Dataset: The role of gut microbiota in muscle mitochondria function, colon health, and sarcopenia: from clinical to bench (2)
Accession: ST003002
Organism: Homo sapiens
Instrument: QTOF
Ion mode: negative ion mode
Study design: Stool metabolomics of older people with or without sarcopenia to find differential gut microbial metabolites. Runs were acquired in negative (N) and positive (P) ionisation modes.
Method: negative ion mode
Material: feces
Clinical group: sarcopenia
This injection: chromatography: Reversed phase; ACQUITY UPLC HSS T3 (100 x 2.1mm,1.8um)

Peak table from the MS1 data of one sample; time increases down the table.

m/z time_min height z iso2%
486.223 5.68 3.9e2 - -
488.240 5.68 3.4e2 - -
125.874 5.69 3.7e2 - -
675.323 5.69 3.7e2 - -
125.097 5.70 4.4e2 - -
391.248 5.70 4.1e2 - -
553.318 5.70 3.7e2 - -
127.113 5.71 8.7e2 - -
169.087 5.71 3.8e2 - -
441.282 5.71 3.0e2 - -
480.212 5.72 4.9e2 - -
410.193 5.72 4.8e2 - -
440.274 5.72 4.6e2 - -
413.255 5.73 6.4e2 - -
623.323 5.73 3.3e2 - -
401.927 5.73 1.4e3 - -
403.925 5.73 1.0e3 - -
121.029 5.73 7.2e2 - -
317.142 5.73 4.6e2 - -
443.256 5.73 3.0e2 - -
160.111 5.74 5.5e2 - -
611.343 5.74 5.0e2 - -
198.907 5.74 4.9e2 - -
218.079 5.74 3.9e2 - -
405.921 5.74 3.7e2 - -
369.227 5.74 3.4e2 - -
411.193 5.74 2.9e2 - -
179.841 5.74 2.9e2 - -
674.333 5.74 2.8e2 - -
364.940 5.75 1.1e3 - -
366.938 5.75 6.1e2 - -
567.297 5.75 4.8e2 - -
116.051 5.75 3.9e2 - -
119.051 5.75 3.8e2 - -
531.297 5.75 3.4e2 - -
445.189 5.76 6.6e2 - -
529.282 5.76 4.8e2 - -
565.282 5.77 3.1e2 - -
283.118 5.78 8.8e2 - -
641.317 5.78 6.2e2 - -
319.165 5.78 4.0e2 - -
443.174 5.78 3.9e2 - -
136.891 5.78 2.7e2 - -
129.092 5.78 1.0e3 - -
312.181 5.78 5.1e2 - -
217.850 5.78 4.2e2 - -
371.190 5.78 3.9e2 - -
243.159 5.78 2.6e2 - -
259.816 5.79 1.3e3 - -
146.966 5.79 1.1e3 - -
641.350 5.79 8.4e2 1 -
222.831 5.79 4.7e2 - -
224.827 5.79 3.9e2 - -
325.201 5.79 3.1e2 - -
981.015 5.79 2.9e2 - -
255.159 5.83 3.0e2 - -
319.095 5.84 4.8e2 - -
429.194 5.84 3.7e2 - -
461.948 5.85 1.3e3 - -
395.080 5.85 9.2e2 - -
342.097 5.85 8.9e2 - -
470.275 5.85 8.2e2 - -
253.123 5.85 7.7e2 - -
595.232 5.85 6.4e2 - -
394.197 5.85 3.8e2 - -
189.056 5.85 3.6e2 - -
513.341 5.86 6.1e2 - -
107.050 5.86 4.8e2 - -
551.266 5.87 4.0e2 - -
489.293 5.87 3.6e2 - -
377.199 5.88 7.3e2 - -
569.313 5.88 5.6e2 - -
387.190 5.88 3.2e2 - -
524.248 5.88 6.6e2 - -
213.150 5.88 2.8e2 - -
454.097 5.89 5.5e2 - -
339.181 5.89 4.4e2 - -
456.094 5.89 4.3e2 - -
490.074 5.89 4.0e2 - -
414.210 5.89 3.2e2 - -
194.956 5.89 2.8e2 - -
110.984 5.89 2.5e2 - -
495.214 5.91 9.5e2 - -
403.175 5.91 7.4e2 - -
367.207 5.91 5.0e2 - -
491.347 5.92 8.2e2 - -
453.248 5.92 4.5e2 - -
216.880 5.92 2.6e2 - -
277.143 5.94 8.0e2 - -
357.228 5.94 4.2e2 - -
455.263 5.94 3.7e2 - -
672.322 5.95 9.4e2 1 -
645.303 5.95 7.1e2 - -
513.287 5.95 5.3e2 - -
607.312 5.95 4.7e2 - -
359.206 5.95 3.7e2 - -
647.302 5.95 3.2e2 - -
680.080 5.96 8.8e2 - -
615.209 5.96 7.9e2 - -
602.219 5.96 5.5e2 - -
